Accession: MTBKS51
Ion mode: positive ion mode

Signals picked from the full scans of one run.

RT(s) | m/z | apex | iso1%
108 | 124.041 | 2.9e1 | -
108 | 307.077 | 5.3e1 | -
109 | 270.101 | 5.5e1 | -
110 | 130.968 | 6.8e1 | -
110 | 408.106 | 3.2e1 | -
111 | 322.104 | 4.8e1 | -
111 | 241.157 | 2.9e1 | -
111 | 470.125 | 3.1e1 | -
112 | 424.101 | 3.8e1 | -
113 | 355.076 | 1.1e2 | -
113 | 614.170 | 1.0e2 | 59
113 | 136.078 | 6.8e1 | -
113 | 538.126 | 5.5e1 | -
113 | 666.085 | 4.6e1 | -
113 | 275.564 | 3.8e1 | -
113 | 217.955 | 3.6e1 | -
113 | 147.047 | 3.3e1 | -
113 | 364.114 | 3.1e1 | -
114 | 320.091 | 4.6e1 | -
115 | 328.123 | 4.2e1 | -
115 | 113.025 | 3.1e1 | -
118 | 372.119 | 1.1e2 | -
118 | 241.157 | 4.1e1 | -
118 | 286.094 | 3.3e1 | -
118 | 414.170 | 3.0e1 | -
119 | 160.082 | 8.3e1 | -
119 | 425.030 | 7.1e1 | -
119 | 506.000 | 6.0e1 | 25
120 | 176.040 | 3.2e1 | -
121 | 138.093 | 4.5e1 | -
121 | 130.009 | 3.3e1 | -
121 | 412.161 | 4.1e1 | -
122 | 147.048 | 1.2e2 | -
122 | 137.063 | 4.7e1 | -
123 | 307.086 | 5.0e1 | -
124 | 392.114 | 4.2e1 | -
125 | 140.037 | 3.0e1 | -
126 | 130.969 | 8.2e1 | -
126 | 111.021 | 3.0e1 | -
127 | 613.197 | 3.7e1 | -
129 | 307.084 | 3.6e1 | -
130 | 229.158 | 2.9e1 | -
131 | 342.143 | 8.9e1 | -
131 | 124.041 | 1.1e2 | -
132 | 291.084 | 2.9e1 | -
133 | 186.959 | 6.0e1 | -
134 | 121.034 | 4.3e1 | -
134 | 307.090 | 3.4e1 | -
135 | 303.083 | 3.7e1 | -
136 | 319.052 | 4.0e1 | -
136 | 282.156 | 4.4e1 | -
138 | 323.066 | 2.9e1 | -
139 | 102.015 | 3.7e1 | -
139 | 130.010 | 3.6e1 | -
141 | 145.933 | 3.3e1 | -
142 | 386.133 | 5.2e1 | -
142 | 186.960 | 6.5e1 | -
142 | 439.050 | 3.6e1 | -
145 | 508.156 | 4.7e1 | -
146 | 164.072 | 9.3e1 | -
147 | 125.025 | 8.6e1 | -
147 | 143.037 | 3.0e1 | -
148 | 138.057 | 7.9e1 | -
152 | 127.040 | 8.7e1 | -
152 | 327.051 | 7.9e1 | -
152 | 311.079 | 7.3e1 | -
152 | 342.004 | 6.6e1 | -
152 | 109.029 | 3.7e1 | -
154 | 485.216 | 4.8e1 | -
154 | 167.092 | 1.0e2 | -
154 | 121.086 | 7.8e1 | -
156 | 394.202 | 4.3e1 | -
156 | 154.983 | 3.3e1 | -
157 | 344.085 | 7.9e1 | -
157 | 342.114 | 3.6e1 | -
158 | 342.121 | 3.5e1 | -
159 | 358.091 | 7.1e1 | -
159 | 137.024 | 4.3e1 | -
159 | 195.126 | 2.9e1 | -
159 | 371.003 | 6.7e1 | -
161 | 194.086 | 1.0e2 | -
161 | 162.059 | 7.6e1 | -
161 | 132.083 | 4.6e1 | -
165 | 282.984 | 8.0e1 | -
165 | 206.046 | 5.8e1 | -
169 | 174.971 | 4.8e1 | -
169 | 299.059 | 3.4e1 | -
170 | 239.103 | 4.1e1 | -
170 | 189.112 | 3.4e1 | -
170 | 225.076 | 3.2e1 | -
174 | 111.021 | 4.2e1 | -
176 | 111.020 | 3.4e1 | -
179 | 285.996 | 5.1e1 | -
181 | 186.960 | 6.9e1 | -
182 | 239.152 | 3.4e1 | -
182 | 158.004 | 1.0e2 | -
184 | 298.103 | 9.3e1 | -
184 | 477.987 | 1.2e2 | -
184 | 358.105 | 4.2e1 | -
184 | 1091.066 | 3.9e1 | -
